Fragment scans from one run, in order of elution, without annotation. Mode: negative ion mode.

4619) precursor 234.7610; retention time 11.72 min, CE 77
61.9881 14
92.0689 12
105.9357 15
107.9340 11
132.8676 184
134.8651 999
136.8625 470
220.1471 12
234.7609 19

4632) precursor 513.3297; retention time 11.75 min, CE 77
61.9881 999
81.0344 14
83.0501 10
114.9361 29
116.9343 16
451.3306 19

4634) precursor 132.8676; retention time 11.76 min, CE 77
79.0681 6
132.8676 999

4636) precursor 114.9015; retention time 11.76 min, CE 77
71.0138 16
92.0657 8
96.9272 24
97.9309 16
102.0791 6
114.9015 999

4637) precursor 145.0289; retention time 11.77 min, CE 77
83.0502 10
101.0605 999
102.0639 56
127.0399 13

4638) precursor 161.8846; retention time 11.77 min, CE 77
61.9882 999
63.9923 10
80.9167 11
115.8914 30
161.8841 51

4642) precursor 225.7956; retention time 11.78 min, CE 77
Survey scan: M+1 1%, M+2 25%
61.9882 152
80.9320 11
81.0344 15
83.0500 42
92.0687 13
123.9017 241
124.9054 15
125.8995 999
126.9035 13
127.8971 244
134.8644 12
136.8620 11
180.9855 11
225.7955 51

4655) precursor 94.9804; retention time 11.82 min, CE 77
59.9671 32
75.9620 61
76.9699 999
77.9694 51
94.9804 466

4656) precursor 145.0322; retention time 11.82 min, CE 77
101.0605 999
102.0639 71
127.0400 12

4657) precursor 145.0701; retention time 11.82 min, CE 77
101.0605 999
102.0638 61
127.0398 12

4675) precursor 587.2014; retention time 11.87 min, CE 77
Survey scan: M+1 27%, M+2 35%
79.0123 61
92.0696 256
132.8674 132
134.8650 999
149.1404 62
350.7425 72
361.9759 72
400.0228 70
503.9613 58
516.9119 75

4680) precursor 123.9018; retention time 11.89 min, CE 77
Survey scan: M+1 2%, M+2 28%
61.9882 17
79.9573 25
92.0669 13
123.9018 999

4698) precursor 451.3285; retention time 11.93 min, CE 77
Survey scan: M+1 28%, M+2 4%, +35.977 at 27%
62.9300 415
81.0345 873
83.0502 608
92.0684 999
225.1606 345
433.3178 292

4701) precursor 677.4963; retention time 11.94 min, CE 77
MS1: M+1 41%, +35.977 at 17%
83.0504 999
119.1062 632
148.9486 656
280.7208 692
337.0867 619

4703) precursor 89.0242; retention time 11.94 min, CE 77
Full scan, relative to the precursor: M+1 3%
52.3364 14
60.3365 15
71.0136 32
81.7964 19
87.0084 26
89.0242 999

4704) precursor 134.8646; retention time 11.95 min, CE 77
134.8442 6
134.8651 999

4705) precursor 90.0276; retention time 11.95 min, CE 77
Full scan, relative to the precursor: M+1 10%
71.0138 650
87.0085 579
90.0275 999

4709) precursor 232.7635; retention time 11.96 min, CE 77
80.9902 12
85.0114 13
92.0667 27
132.8676 712
134.8651 999
134.8862 15
232.7648 28

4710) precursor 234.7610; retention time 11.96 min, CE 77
92.0678 11
105.9358 15
132.8676 192
134.8651 999
136.8626 480
234.7614 19

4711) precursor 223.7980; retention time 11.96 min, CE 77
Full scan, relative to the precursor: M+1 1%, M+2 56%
81.0345 27
83.0499 42
92.0688 20
123.9018 999
124.9053 23
125.8995 899
132.8674 19
134.8653 37
223.7977 90

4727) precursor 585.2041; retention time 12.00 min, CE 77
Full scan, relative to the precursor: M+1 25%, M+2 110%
70.9175 14
92.0647 44
92.0707 29
130.8284 17
132.8676 999
134.8649 88

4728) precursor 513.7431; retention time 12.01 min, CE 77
61.9881 999
81.0345 35
83.0500 28
114.9362 14
116.9344 13
225.1599 20
433.3183 20
434.3213 10
451.3289 54
452.3311 26

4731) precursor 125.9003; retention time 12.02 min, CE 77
79.9573 16
83.0500 36
125.8995 999

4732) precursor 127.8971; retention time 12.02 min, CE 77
83.0500 126
85.0295 30
127.8971 999

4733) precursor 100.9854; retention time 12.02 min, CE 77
56.9955 999
60.9928 825

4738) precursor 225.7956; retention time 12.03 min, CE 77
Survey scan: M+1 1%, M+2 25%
81.0343 47
83.0501 73
92.0682 20
123.9018 267
125.8995 999
126.9034 15
127.8971 294
134.8652 27
136.8623 18
207.1498 12
225.7959 49

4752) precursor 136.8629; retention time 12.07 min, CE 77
93.0346 5
96.9356 6
136.8625 999

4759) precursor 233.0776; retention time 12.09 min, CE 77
87.0562 16
92.0673 11
115.0510 32
132.8676 638
134.8651 999
136.8624 69
143.0459 24

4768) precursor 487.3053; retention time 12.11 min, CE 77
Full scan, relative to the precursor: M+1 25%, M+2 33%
53.9090 690
92.0690 913
114.9362 999
405.4748 885
410.7365 814

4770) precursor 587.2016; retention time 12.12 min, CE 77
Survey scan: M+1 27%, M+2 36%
56.9357 20
85.9182 16
92.0686 123
99.8947 20
132.8675 184
134.8651 999
136.8623 23
217.0978 16
231.8540 15
271.9962 18
373.2469 21
500.5450 18

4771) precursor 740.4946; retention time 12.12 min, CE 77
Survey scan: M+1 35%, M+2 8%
61.9881 999
64.9017 10
81.0345 59
83.0501 44
143.0820 11
225.1604 38
341.2887 11
406.8470 11
451.3294 36
452.3309 12
659.4791 14
677.4961 27
678.4951 24

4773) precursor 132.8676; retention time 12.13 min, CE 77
132.8464 8
132.8676 999

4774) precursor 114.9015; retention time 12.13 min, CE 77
53.0324 33
54.9798 44
92.0688 51
107.0257 35
114.9015 999

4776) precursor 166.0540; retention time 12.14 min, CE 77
59.9851 17
79.9572 999
80.9651 18
93.9729 11
166.0540 224

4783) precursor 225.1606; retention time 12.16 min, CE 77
81.0345 25
83.0502 54
123.9018 541
125.8996 999
127.8972 158
134.8652 14
136.8628 17
225.1597 26

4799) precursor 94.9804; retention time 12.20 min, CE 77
59.9670 36
75.9620 58
76.9699 999
77.9694 51
94.9804 463

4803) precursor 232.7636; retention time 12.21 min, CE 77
92.0671 28
115.0511 22
132.8676 752
134.8651 999
136.8624 18
160.2075 15
225.8677 12
232.7635 17

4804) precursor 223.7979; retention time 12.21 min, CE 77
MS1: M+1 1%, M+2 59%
81.0344 43
83.0499 62
92.0696 16
123.9018 999
124.9055 13
125.8995 905
132.8676 12
134.8649 31
207.1499 10
223.7977 60

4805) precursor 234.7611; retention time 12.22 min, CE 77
92.0668 14
132.8676 191
134.8651 999
136.8625 473
234.7610 20

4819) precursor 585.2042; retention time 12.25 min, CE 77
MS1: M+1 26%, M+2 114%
132.8676 999
134.8651 101
155.0236 16
190.2087 15

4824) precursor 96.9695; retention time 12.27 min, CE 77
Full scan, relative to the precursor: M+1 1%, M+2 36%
60.9929 669
77.9693 436
78.9250 265
78.9589 999
78.9665 440
96.9697 52

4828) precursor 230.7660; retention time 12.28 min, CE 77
92.0688 11
132.8676 999
134.8654 27
230.7663 12

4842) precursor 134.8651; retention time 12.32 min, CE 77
92.0667 7
134.8651 999

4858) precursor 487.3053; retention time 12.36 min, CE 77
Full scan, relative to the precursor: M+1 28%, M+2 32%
92.0666 552
114.9363 999
135.0724 475
251.8938 662

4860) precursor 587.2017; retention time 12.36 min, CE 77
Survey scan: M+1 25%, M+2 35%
92.0676 105
120.9041 15
132.8676 179
134.8651 999
136.8625 17
316.2622 14
464.1099 16

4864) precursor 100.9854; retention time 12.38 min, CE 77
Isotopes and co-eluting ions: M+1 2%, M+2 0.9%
56.9955 999
60.9929 818
61.9881 45
80.0116 100
100.9850 23

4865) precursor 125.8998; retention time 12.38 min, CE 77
92.0661 9
125.8995 999

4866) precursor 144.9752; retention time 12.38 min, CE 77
56.9954 13
99.9256 50
101.0605 999
102.0639 49
127.0398 15

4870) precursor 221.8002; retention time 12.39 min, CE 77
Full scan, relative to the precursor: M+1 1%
123.9018 999
132.8676 16
221.8001 39

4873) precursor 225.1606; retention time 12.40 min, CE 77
81.0343 41
83.0500 57
123.9018 588
125.8995 999
127.8971 155
134.8655 26
207.1497 19
225.1606 31

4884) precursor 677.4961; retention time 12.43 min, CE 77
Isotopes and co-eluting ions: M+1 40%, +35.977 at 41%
51.9669 323
52.0001 267
81.0343 999
83.0501 499
225.1599 465

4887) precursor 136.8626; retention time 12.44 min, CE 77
92.0681 6
96.9355 10
136.8625 999

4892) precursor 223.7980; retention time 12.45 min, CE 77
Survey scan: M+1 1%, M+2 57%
55.8927 11
72.9928 15
81.0345 27
83.0500 58
92.0681 29
123.9018 999
125.8995 972
134.8653 32
223.7984 85

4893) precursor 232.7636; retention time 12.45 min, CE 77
92.0669 19
96.9355 11
132.8676 720
134.8651 999
232.7630 15

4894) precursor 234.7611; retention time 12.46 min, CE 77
92.0643 12
92.0695 14
132.8675 191
134.8651 999
136.8625 469
220.1468 19
234.7617 15

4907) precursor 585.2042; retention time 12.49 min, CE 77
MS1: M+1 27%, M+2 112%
65.9931 13
66.8829 14
132.8676 999
134.8651 61

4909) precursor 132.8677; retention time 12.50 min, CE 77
67.9417 5
132.8676 999

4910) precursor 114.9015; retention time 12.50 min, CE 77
63.9215 19
66.0347 29
102.0755 26
114.9015 999

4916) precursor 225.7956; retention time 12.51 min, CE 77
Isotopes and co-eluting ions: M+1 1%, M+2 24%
81.0344 41
83.0501 64
92.0686 11
123.9018 245
124.9051 12
125.8995 999
126.9028 23
127.8971 244
134.8650 19
136.8626 17
225.7956 43

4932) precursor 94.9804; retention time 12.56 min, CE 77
59.9671 39
75.9620 53
76.9699 999
77.9694 53
94.9804 464

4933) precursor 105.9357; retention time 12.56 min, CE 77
50.3835 14
50.8319 18
83.8512 20
85.5935 18
92.0666 25
105.9357 999

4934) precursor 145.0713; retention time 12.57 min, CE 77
101.0606 999
102.0639 68
127.0396 13

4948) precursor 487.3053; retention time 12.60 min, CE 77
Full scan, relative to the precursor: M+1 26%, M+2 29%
50.0691 295
74.9483 350
86.8733 334
92.0640 392
92.0690 999
107.0489 285
114.9357 661
114.9711 330

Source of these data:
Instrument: Thermo Q Exactive Orbitrap
Preparation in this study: Cells quenched with liquid nitrogen, extracted with ice-cold methanol by freeze/thaw cycles, dried and resuspended. ZIC-pHILIC HILIC on Dionex 3000 with Q Exactive Orbitrap, positive/negative polarity switching, full scan.
Run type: pooled QC
Method: MS/MS negative mode
Sample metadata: material: Cultured cells; chromatography: HILIC; SeQuant ZIC-pHILIC (150 x 4.2 mm, 5 um)
Data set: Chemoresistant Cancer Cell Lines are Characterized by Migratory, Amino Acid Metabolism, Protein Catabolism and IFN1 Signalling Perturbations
